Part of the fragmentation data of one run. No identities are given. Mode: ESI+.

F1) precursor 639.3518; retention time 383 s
168.0688 6
180.1052 100
181.1082 13
305.1918 4
345.1866 3
347.1671 37
348.1687 9
470.2726 7
471.2770 2

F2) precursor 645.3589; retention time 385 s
126.0931 5
150.0924 6
166.0876 5
180.1045 100
181.1079 11
210.0643 6
210.1159 6
275.1794 16
291.1773 5
303.1753 11
305.1929 6
335.1549 7
375.1467 11
435.2202 5
500.2316 18
501.2330 15
502.2274 5
643.3305 8

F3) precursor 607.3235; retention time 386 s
108.0825 7
148.0784 30
150.0943 23
166.0887 100
167.0919 11
168.1047 48
180.1049 21
233.1665 6
273.1646 21
274.1645 6
275.1795 23
291.1742 29
292.1756 5
293.1908 37
301.1612 9
303.1729 7
357.1501 6
482.2358 6

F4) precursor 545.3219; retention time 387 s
126.0935 18
168.1037 25
180.1044 44
253.1303 37
299.1813 33
300.1858 41
303.1771 30
360.1853 17
404.2032 20
406.2204 19
419.2165 15
420.2333 64
421.2382 18
422.2481 17
424.2678 17
425.2720 20
543.3141 16
545.3214 100

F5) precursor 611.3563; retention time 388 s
108.0837 10
126.0939 4
148.0774 2
150.0942 43
151.0974 4
166.0891 5
168.1053 100
169.1079 11
180.1049 21
181.1079 2
194.0845 2
233.1682 6
275.1804 39
276.1832 8
293.1919 64
294.1943 12
611.3531 2

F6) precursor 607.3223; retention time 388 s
108.0825 11
126.0938 6
148.0789 10
150.0932 42
166.0891 23
168.1050 100
180.1038 12
181.1082 2
233.1693 4
273.1628 7
275.1803 40
291.1753 9
293.1906 59
299.1435 3
301.1613 10
303.1754 2
315.1396 3
484.2510 3

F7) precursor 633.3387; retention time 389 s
155.0706 8
180.1056 33
202.0889 10
297.1636 13
303.1723 11
313.1595 9
315.1736 100
316.1782 13
317.1760 11
327.1714 10
329.1552 7
331.1705 19
332.1687 10
341.1544 13
343.1709 7
494.2853 7
631.3169 15
633.3364 42

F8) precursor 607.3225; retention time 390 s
108.0838 10
136.1150 6
148.0793 6
150.0939 39
166.0883 17
168.1046 100
180.1047 42
194.0852 6
233.1674 7
275.1799 42
287.1430 12
293.1916 80
301.1602 40
302.1629 9
303.1721 6
305.1529 12
408.2327 7
587.2968 7

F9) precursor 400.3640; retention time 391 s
107.0517 13
108.0828 9
126.0927 4
150.0936 14
161.1343 4
166.0884 10
168.1046 61
169.1093 8
180.1050 8
188.0742 3
207.1168 3
235.1126 4
274.1478 9
275.1828 5
293.1896 6
294.1938 4
345.1916 4
400.3652 100

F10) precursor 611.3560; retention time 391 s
108.0825 13
126.0938 9
136.1136 7
150.0940 47
151.0968 8
168.1047 100
169.1084 12
180.1051 80
181.1071 6
233.1677 8
275.1805 47
276.1815 8
287.1424 6
293.1915 80
294.1953 17
301.1589 8
305.1547 6
305.1906 5

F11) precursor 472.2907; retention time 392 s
105.0719 3
119.0884 3
126.0946 4
133.1040 4
145.1003 3
149.1003 3
161.1345 3
163.1469 4
168.1032 4
180.1051 100
181.1080 12
199.1539 3
263.0862 13
264.0869 3
281.0971 2
282.1019 3
305.1917 3
345.1905 4

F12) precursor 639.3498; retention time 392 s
126.0937 5
166.0905 4
168.0669 9
180.1049 100
181.1089 13
289.1608 7
303.1754 23
304.1831 4
305.1928 7
331.1710 3
339.1559 4
343.1661 4
344.1822 4
347.1678 37
348.1703 9
357.1601 8
470.2720 6
516.2498 5

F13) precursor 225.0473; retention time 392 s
126.0569 7
133.0172 6
145.0693 7
151.0257 9
153.0183 8
175.9842 6
181.1097 6
191.0043 58
192.0059 12
193.0008 10
195.0023 7
207.0368 35
208.0349 17
209.0143 41
210.0155 27
211.0089 14
212.0134 8
225.0476 100

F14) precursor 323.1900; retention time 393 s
49.9371 5
120.0807 8
131.0889 6
138.0964 6
143.0868 7
144.0954 5
145.1055 12
151.0834 7
155.0861 6
162.0943 8
180.1034 7
196.1370 9
203.1521 5
223.0747 6
245.1521 5
249.1763 5
266.7081 5
323.1895 100

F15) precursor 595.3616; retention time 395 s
166.0895 11
168.1039 11
180.1051 100
181.1081 9
245.1700 6
287.1823 7
288.1657 6
293.1928 6
305.1917 54
306.1951 7
344.1805 8
345.1876 37
346.1915 10
430.2784 38
431.2821 7
470.2753 61
471.2764 23
595.3608 38

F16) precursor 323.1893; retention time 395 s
108.0827 9
137.1158 12
148.1164 10
149.0296 12
159.1265 12
167.0991 9
174.1002 9
180.1067 33
181.1079 9
192.0956 9
216.1069 9
217.1400 8
231.1507 13
248.1276 8
261.1538 9
275.1415 9
277.1602 11
323.1876 100

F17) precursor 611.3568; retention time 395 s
126.0945 6
150.0946 14
168.1051 33
169.1068 6
180.1048 100
181.1091 8
245.1332 6
275.1807 20
287.1444 14
293.1909 30
294.1954 6
301.1592 37
302.1624 19
303.1795 14
305.1540 15
323.1893 9
468.2618 8
484.2536 8

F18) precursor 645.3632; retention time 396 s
126.0938 4
148.0789 7
150.0945 5
166.0913 5
168.1009 5
180.1053 100
181.1079 13
198.0631 5
280.1237 5
303.1740 16
305.1923 12
310.1420 5
323.1889 16
345.1368 6
461.2319 7
500.2535 4
518.2579 5
527.3254 5

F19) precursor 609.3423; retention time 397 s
108.0827 6
126.0937 8
150.0952 13
166.0885 11
168.1048 34
180.1057 79
275.1812 19
287.1479 7
293.1904 23
301.1603 100
302.1635 23
303.1725 15
305.1580 9
305.1925 8
343.1665 6
361.1827 8
484.2575 11
593.3354 6

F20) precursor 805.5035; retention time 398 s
148.1146 20
155.0748 8
180.1049 100
181.1095 16
209.1331 22
293.1901 7
305.1916 34
306.1953 10
319.2124 6
388.2324 15
389.2317 7
501.3201 12
513.3196 63
514.3240 21
515.3205 6
595.3639 10
617.3433 12
618.3403 7

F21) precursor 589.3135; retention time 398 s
166.0906 19
168.1054 33
180.1047 100
181.1053 18
242.1522 22
287.1393 18
299.1459 39
299.1764 44
301.1665 30
343.1725 18
344.1824 18
363.1328 25
421.2350 26
464.2281 39
465.2326 31
466.2416 30
467.2495 32
529.2780 18

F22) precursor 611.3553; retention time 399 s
150.0946 8
168.1052 20
180.1052 100
181.1088 11
194.0832 7
275.1801 7
287.1438 10
293.1908 12
301.1621 12
305.1575 11
305.1915 10
317.1530 8
331.1733 7
343.1719 10
468.2572 7
484.2548 31
485.2577 7
486.2687 8

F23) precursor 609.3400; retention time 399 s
150.0944 14
168.1053 21
180.1052 62
293.1927 18
301.1607 28
303.1772 8
305.1584 13
317.1560 36
318.1620 10
331.1720 28
343.1726 21
361.1824 9
468.2570 14
484.2542 100
485.2579 40
486.2672 25
593.3424 7
609.3434 15

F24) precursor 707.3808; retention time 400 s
150.0957 5
180.1031 11
290.1075 17
343.1698 5
397.1839 7
439.1959 15
457.2071 14
458.2103 5
522.2689 6
546.2705 5
564.2827 11
565.2921 5
582.2933 37
583.2933 11
584.3009 5
595.3593 6
689.3715 6
707.3806 100

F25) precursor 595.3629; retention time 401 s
126.0949 5
166.0893 14
180.1057 100
181.1092 10
301.1608 19
302.1632 5
303.1775 30
304.1803 8
305.1923 11
344.1802 11
345.1876 60
346.1924 15
468.2607 4
470.2756 82
471.2779 29
472.2797 6
593.3491 11
595.3640 52

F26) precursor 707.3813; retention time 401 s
180.1055 5
275.1840 5
290.1091 15
368.1957 4
379.1730 5
397.1851 5
421.1878 5
439.1945 15
457.2079 20
458.2099 4
470.2779 5
564.2836 10
565.2854 5
582.2944 40
583.2958 14
595.3615 5
689.3710 6
707.3817 100

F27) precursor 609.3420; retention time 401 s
150.0923 11
166.0887 10
168.1057 30
180.1056 100
275.1804 16
293.1922 26
301.1607 21
303.1968 14
317.1573 25
331.1749 18
343.1720 31
361.1812 19
468.2590 23
484.2551 89
485.2553 22
486.2681 27
487.2653 11
609.3439 11

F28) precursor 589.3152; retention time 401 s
126.0912 27
155.0754 27
166.0914 23
168.1051 47
180.1051 100
275.1761 20
289.1570 23
299.0672 22
301.1608 28
302.1606 20
303.1782 26
341.1880 21
345.1730 26
464.2264 21
466.2433 35
467.2460 26
468.2559 32
587.3255 20

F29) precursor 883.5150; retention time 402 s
180.1061 50
316.2102 18
334.2155 15
343.1747 36
360.1972 20
368.1962 20
459.2738 20
466.2402 21
468.2587 41
590.3695 17
591.3301 17
593.3492 51
594.3546 18
595.3582 19
759.4351 18
760.4336 24
881.4916 32
883.5140 100

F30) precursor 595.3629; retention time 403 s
126.0943 4
166.0900 8
168.1053 4
180.1056 100
181.1088 13
301.1598 5
303.1772 28
304.1800 7
305.1925 8
343.1761 4
344.1804 5
345.1880 41
346.1911 7
470.2749 59
471.2780 20
472.2818 3
593.3437 8
595.3625 38

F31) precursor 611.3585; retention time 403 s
150.0952 8
168.1048 22
180.1056 81
181.1088 8
275.1818 10
293.1930 17
305.1918 7
317.1562 38
318.1600 10
331.1732 22
343.1725 10
361.1871 7
466.2375 9
468.2606 16
484.2553 100
485.2577 31
486.2671 23
609.3404 16

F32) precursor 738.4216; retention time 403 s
168.1056 6
180.1053 100
181.1122 11
293.1887 7
294.2048 4
302.1487 6
305.1938 13
320.1546 6
322.1390 5
324.1166 4
434.2338 26
435.2422 14
447.2309 4
595.3638 6
598.2342 4
705.3577 5
736.3651 4
738.4293 5

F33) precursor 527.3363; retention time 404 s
126.0946 8
150.0933 16
180.1051 16
217.1344 8
328.2082 10
329.2125 9
342.2249 100
343.2262 31
345.1831 9
384.2341 38
385.2344 13
388.2310 16
402.2474 26
403.2507 8
454.2822 8
467.3079 22
468.3142 7
527.3350 49

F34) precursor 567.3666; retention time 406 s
110.0728 3
134.0973 5
136.1141 3
144.0779 3
155.0744 5
168.1041 4
180.1053 100
181.1084 21
275.1338 3
275.2156 3
289.1602 5
305.1912 10
338.1308 3
363.1747 4
470.2695 3
564.3939 3
565.3119 3
565.3771 3

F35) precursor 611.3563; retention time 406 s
166.0877 12
168.1054 47
180.1050 100
181.1083 15
293.1909 25
294.1931 13
301.1591 11
305.1929 12
343.1722 49
344.1784 17
361.1825 31
467.2407 11
468.2622 47
469.2621 12
484.2559 27
485.2562 14
486.2709 44
487.2747 17

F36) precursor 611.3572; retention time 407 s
126.0943 23
168.1046 46
180.1050 100
275.1802 23
293.1932 14
294.1956 12
301.1601 15
303.1729 24
305.1943 13
331.1756 13
343.1721 60
344.1778 29
361.1825 37
468.2618 58
469.2588 17
484.2522 22
486.2728 50
487.2730 13

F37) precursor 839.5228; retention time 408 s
126.0929 18
155.0707 12
180.1068 54
303.1773 15
305.1896 24
422.2577 21
423.2571 12
424.2689 18
547.3392 25
589.3573 22
590.3553 22
596.3639 13
714.4411 17
715.4432 33
716.4556 28
836.4944 13
837.5107 18
839.5224 100

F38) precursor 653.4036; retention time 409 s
126.0930 8
168.1069 9
180.1060 24
208.1361 9
218.1216 100
219.1248 23
236.1330 50
237.1375 8
238.1097 14
293.1900 8
303.1764 72
304.1772 19
343.2093 9
361.2194 9
385.2155 7
510.3109 15
635.3938 8
636.3916 7

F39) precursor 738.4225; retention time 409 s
150.0958 5
155.0746 6
166.0933 7
168.1033 6
180.1060 100
181.1073 18
192.1034 11
206.0886 7
305.1248 5
305.1919 14
306.1952 7
321.1486 15
325.1360 8
434.2376 24
435.2401 7
437.2206 5
445.2570 5
446.2372 8

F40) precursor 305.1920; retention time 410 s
105.0705 14
108.0846 20
110.0757 10
119.0885 17
121.0952 14
131.0872 13
133.1047 10
138.0937 13
149.0985 100
150.0984 15
152.0764 12
153.0216 12
162.0946 9
174.1084 9
180.1058 87
181.1060 21
191.1124 11
207.1362 9

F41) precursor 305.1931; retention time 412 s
107.0896 6
121.0995 9
129.0711 7
134.0701 6
138.0949 11
149.0983 100
150.1026 12
157.1041 6
162.0933 8
169.1141 6
171.1161 7
180.1057 38
181.1078 7
182.1178 6
205.1220 8
232.1102 6
242.0909 6
288.2168 6

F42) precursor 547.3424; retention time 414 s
243.1544 2
255.1554 42
256.1576 7
271.1501 3
362.2303 3
404.2429 2
422.2548 100
423.2580 33
424.2587 5
547.3411 18

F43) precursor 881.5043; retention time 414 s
155.0719 4
168.1091 5
180.1062 14
181.1108 4
293.1902 5
297.1307 4
301.1635 5
464.2300 100
465.2339 26
466.2426 8
468.2601 5
589.3167 62
590.3209 20
591.3251 5
593.3464 7
754.3939 6
756.4210 9
881.5041 27

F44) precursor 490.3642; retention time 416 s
161.1359 20
165.0945 18
183.0725 40
201.0854 43
219.0945 25
237.1048 26
255.2166 30
256.2231 20
273.2269 44
383.3017 26
384.3091 18
412.3307 36
413.3311 21
428.3287 18
430.3430 100
431.3463 41
472.3471 30
490.3598 71

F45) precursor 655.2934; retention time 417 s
168.1037 1
180.1061 3
210.1192 1
218.1235 1
219.1163 1
236.1349 2
293.1884 1
303.1780 3
327.1853 1
336.2148 1
367.1266 1
510.3094 1
523.2416 1
582.2637 1
596.2783 3
597.2832 1
635.3998 1
655.2938 100

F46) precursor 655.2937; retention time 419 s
126.0930 4
168.1018 4
180.1077 11
181.1066 4
218.1232 7
219.1230 4
236.1338 3
238.1116 3
275.1810 6
287.1714 3
293.1941 4
303.1777 11
328.1399 3
361.1895 3
463.2246 4
596.2933 3
636.4006 4
655.2921 100

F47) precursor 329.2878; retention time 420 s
130.0883 28
147.1170 37
163.1131 20
208.1080 45
209.1044 19
215.1118 34
216.1210 28
217.1008 19
231.1168 21
232.1154 24
238.1150 100
239.1169 27
245.1234 48
257.1265 21
268.1272 90
269.1282 21
298.1377 59
299.1335 20

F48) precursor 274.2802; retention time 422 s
49.9626 2
80.1094 3
102.0950 6
105.0728 4
106.0888 7
150.1033 2
152.8550 3
152.9533 3
155.0896 3
157.1037 3
163.0913 3
211.1575 2
212.2426 5
230.2538 4
239.1500 2
242.0558 2
256.2693 18
274.2794 100

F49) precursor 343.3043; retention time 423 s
183.1790 13
184.1808 3
240.2380 100
241.2410 15

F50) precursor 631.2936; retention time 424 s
155.0736 23
157.0717 11
166.0899 22
180.1064 53
253.1413 17
265.1058 18
279.1201 30
283.1143 36
285.1642 44
297.1304 29
299.1462 16
311.1483 35
313.1591 13
343.2245 12
401.1823 13
444.2082 38
462.2157 100
463.2179 49

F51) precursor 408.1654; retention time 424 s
137.1017 4
143.0880 6
168.1057 4
169.1062 5
206.0889 11
207.0956 5
260.1335 4
263.0873 100
264.0913 16
281.0986 28
282.0999 6
291.0853 15
292.0862 5
309.0967 19
310.0928 5
362.1669 6
392.2747 5
408.1686 5

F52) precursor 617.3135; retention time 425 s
107.0731 4
148.0791 100
149.0829 10
150.0937 6
166.0900 40
167.0923 4
180.1067 10
273.1654 17
274.1675 4
281.1344 5
283.1493 16
291.1769 7
299.1502 5
301.1633 20
302.1630 5
446.2114 4
464.2336 5
589.3286 4

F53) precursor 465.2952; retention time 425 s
105.0724 16
107.0846 14
131.0886 14
133.1029 17
147.1188 13
158.0981 13
168.1041 22
171.1149 15
173.1362 16
200.1569 13
221.1349 14
241.0938 13
243.1820 13
289.2273 13
297.1772 15
307.1736 14
463.2801 27
465.2959 100

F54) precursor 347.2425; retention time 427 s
130.0674 12
146.0637 13
149.0741 40
158.0651 11
159.0701 12
161.0747 13
172.0806 11
175.0900 52
192.0689 15
208.0893 12
218.0846 35
221.0975 35
231.1057 11
244.2120 12
270.1891 15
287.2189 45
330.2101 14
347.2416 100

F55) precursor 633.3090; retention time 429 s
120.0863 20
166.0904 28
168.1017 22
180.1062 100
255.1564 22
281.1344 24
285.1671 81
286.1711 23
287.1807 26
297.1295 18
299.1449 40
301.1624 21
311.1474 55
347.1698 24
446.2185 50
462.2096 18
464.2252 39
465.2379 35

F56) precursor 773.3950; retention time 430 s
155.0738 19
180.1056 44
311.1467 12
314.1458 60
315.1455 14
356.1208 36
358.1359 100
359.1446 16
439.2380 30
479.2334 17
481.2090 31
483.2254 81
484.2282 38
523.2195 21
604.3174 15
648.3075 44
649.3075 19
773.3950 36

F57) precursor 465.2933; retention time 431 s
105.0729 13
129.0794 15
132.0120 16
145.1066 15
161.1368 18
168.1059 22
171.1196 16
177.0983 20
180.1058 26
181.1285 13
183.1168 22
189.1340 16
219.1249 14
285.1865 14
297.1751 19
463.2692 17
463.3191 14
465.2925 100

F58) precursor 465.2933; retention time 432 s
107.0510 19
107.0897 20
108.0840 28
135.0826 20
147.0800 20
149.1385 24
159.1193 24
161.0960 22
165.0945 24
166.0985 21
175.1159 61
180.1067 30
216.1290 20
227.1386 29
245.1550 20
445.2523 22
463.2762 33
465.2918 100

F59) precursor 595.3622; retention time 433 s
126.0965 9
138.0939 4
162.0968 5
166.0895 6
168.1063 7
178.0917 4
180.1055 100
181.1090 10
302.1635 4
303.1768 14
304.1766 6
344.1823 6
345.1895 34
346.1925 10
470.2758 60
471.2796 21
593.3484 4
595.3618 40

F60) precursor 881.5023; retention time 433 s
155.0711 24
159.0717 9
168.1050 8
180.1049 16
297.1281 8
303.1811 8
305.1948 8
343.1741 10
464.2277 100
465.2327 39
466.2328 13
468.2633 10
589.3168 60
590.3235 24
591.3201 10
593.3478 10
594.3539 9
881.5002 36

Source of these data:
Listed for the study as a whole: Homo sapiens, Rattus norvegicus
Instrument: maXis
Preparation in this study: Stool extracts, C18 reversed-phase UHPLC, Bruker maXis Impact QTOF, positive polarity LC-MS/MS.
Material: stool
Method: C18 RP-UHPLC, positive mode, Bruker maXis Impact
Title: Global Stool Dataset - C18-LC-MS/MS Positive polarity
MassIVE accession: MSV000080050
